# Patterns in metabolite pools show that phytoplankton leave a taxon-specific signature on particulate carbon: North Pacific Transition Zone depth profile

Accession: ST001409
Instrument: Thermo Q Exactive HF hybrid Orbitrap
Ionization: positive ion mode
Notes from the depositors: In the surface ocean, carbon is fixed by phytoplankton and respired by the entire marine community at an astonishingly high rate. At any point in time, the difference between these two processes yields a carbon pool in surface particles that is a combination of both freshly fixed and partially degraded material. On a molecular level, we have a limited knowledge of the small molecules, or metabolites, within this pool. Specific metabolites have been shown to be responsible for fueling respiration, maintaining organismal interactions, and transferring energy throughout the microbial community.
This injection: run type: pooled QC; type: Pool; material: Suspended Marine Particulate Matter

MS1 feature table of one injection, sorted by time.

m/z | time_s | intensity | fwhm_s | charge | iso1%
202.966 | 525 | 3.8e4 | 35 | - | -
511.892 | 526 | 5.2e4 | 53 | - | -
60.056 | 526 | 4.0e4 | 73 | - | -
103.051 | 526 | 3.7e4 | 11 | - | -
138.973 | 526 | 3.6e4 | 9 | - | -
109.102 | 528 | 3.9e4 | 52 | - | -
115.095 | 528 | 3.7e4 | 12 | - | -
115.087 | 528 | 3.7e4 | 16 | - | -
303.155 | 529 | 8.5e4 | 14 | - | -
329.280 | 529 | 4.5e4 | 54 | - | -
132.077 | 529 | 4.1e4 | 50 | - | -
216.124 | 529 | 3.8e4 | 13 | - | -
97.065 | 529 | 3.7e4 | 26 | - | -
204.982 | 529 | 3.4e4 | 6 | - | -
154.086 | 529 | 3.4e4 | 33 | - | -
177.077 | 529 | 3.1e4 | 9 | - | -
243.149 | 529 | 3.0e4 | 7 | - | -
169.072 | 529 | 3.0e4 | 5 | - | -
187.144 | 531 | 2.5e5 | 146 | - | -
228.134 | 531 | 2.2e5 | 15 | - | -
103.956 | 531 | 1.4e5 | 15 | - | -
322.847 | 531 | 9.7e4 | 8 | - | -
326.844 | 531 | 4.9e4 | 8 | - | -
194.887 | 531 | 4.7e4 | 7 | - | -
183.029 | 531 | 4.5e4 | 20 | - | -
177.113 | 531 | 4.4e4 | 63 | - | -
252.144 | 531 | 4.2e4 | 21 | - | -
222.149 | 531 | 4.2e4 | 48 | - | -
153.139 | 531 | 3.8e4 | 14 | - | -
113.046 | 531 | 3.7e4 | 11 | - | -
114.055 | 531 | 3.7e4 | 21 | - | -
232.137 | 531 | 3.3e4 | 35 | - | -
224.128 | 532 | 1.8e5 | 144 | - | -
324.846 | 532 | 9.2e4 | 9 | - | -
156.102 | 532 | 8.3e4 | 24 | - | -
355.017 | 532 | 7.0e4 | 59 | - | -
456.884 | 532 | 4.2e4 | 6 | - | -
219.899 | 532 | 4.1e4 | 5 | - | -
261.160 | 532 | 3.1e4 | 18 | - | -
187.004 | 532 | 3.1e4 | 9 | - | -
94.546 | 532 | 1.5e5 | 13 | - | -
442.869 | 532 | 1.4e5 | 10 | - | -
115.059 | 532 | 6.7e4 | 8 | - | -
105.954 | 532 | 6.6e4 | 14 | - | -
313.143 | 532 | 4.9e4 | 86 | - | -
192.888 | 532 | 4.9e4 | 11 | - | -
227.487 | 532 | 4.2e4 | 5 | - | -
169.061 | 532 | 4.2e4 | 11 | - | -
117.102 | 532 | 3.7e4 | 15 | - | -
100.051 | 532 | 3.7e4 | 27 | - | -
229.118 | 532 | 3.4e4 | 10 | - | -
122.060 | 532 | 3.4e4 | 20 | - | -
162.043 | 532 | 3.1e4 | 24 | - | -
97.992 | 533 | 1.5e5 | 37 | - | -
444.867 | 533 | 9.8e4 | 11 | - | -
142.052 | 533 | 8.8e4 | 40 | - | -
226.118 | 533 | 7.1e4 | 17 | - | -
130.967 | 533 | 6.8e4 | 17 | - | -
358.270 | 533 | 6.4e4 | 14 | - | -
176.082 | 533 | 4.8e4 | 45 | - | -
96.081 | 533 | 4.2e4 | 63 | - | -
165.008 | 533 | 3.6e4 | 9 | - | -
236.073 | 533 | 3.6e4 | 18 | - | -
142.123 | 533 | 3.3e4 | 11 | - | -
181.031 | 534 | 1.3e5 | 21 | - | -
173.128 | 534 | 6.3e4 | 64 | - | -
315.301 | 534 | 5.3e4 | 29 | - | -
159.113 | 534 | 5.3e4 | 64 | - | -
312.910 | 534 | 5.1e4 | 10 | - | -
272.970 | 534 | 5.0e4 | 18 | - | -
199.042 | 534 | 4.2e4 | 14 | - | -
250.051 | 534 | 4.2e4 | 22 | - | -
336.326 | 534 | 4.1e4 | 35 | - | -
230.150 | 534 | 3.9e4 | 19 | - | -
445.274 | 534 | 3.9e4 | 16 | - | -
167.013 | 534 | 3.5e4 | 11 | - | -
296.046 | 535 | 2.4e5 | 25 | - | -
82.014 | 535 | 1.3e5 | 33 | - | -
143.048 | 535 | 1.0e5 | 56 | - | -
179.054 | 535 | 7.7e4 | 34 | - | -
113.000 | 535 | 6.4e4 | 12 | - | -
145.979 | 535 | 5.8e4 | 15 | - | -
414.989 | 535 | 5.6e4 | 12 | - | -
122.006 | 535 | 5.3e4 | 14 | - | -
315.157 | 535 | 5.1e4 | 28 | - | -
63.058 | 535 | 5.0e4 | 34 | - | -
196.080 | 535 | 4.8e4 | 24 | - | -
300.192 | 535 | 4.7e4 | 19 | - | -
311.020 | 535 | 4.7e4 | 35 | - | -
207.073 | 535 | 4.1e4 | 60 | - | -
439.211 | 535 | 4.0e4 | 63 | - | -
85.051 | 535 | 3.8e4 | 95 | - | -
166.083 | 535 | 3.6e4 | 12 | - | -
288.144 | 535 | 3.6e4 | 7 | - | -
181.097 | 535 | 3.6e4 | 50 | - | -
107.050 | 535 | 3.5e4 | 79 | - | -
62.044 | 535 | 3.2e4 | 7 | - | -
100.025 | 535 | 3.1e4 | 15 | - | -
317.171 | 535 | 3.1e4 | 14 | - | -
165.062 | 536 | 8.5e4 | 19 | - | -
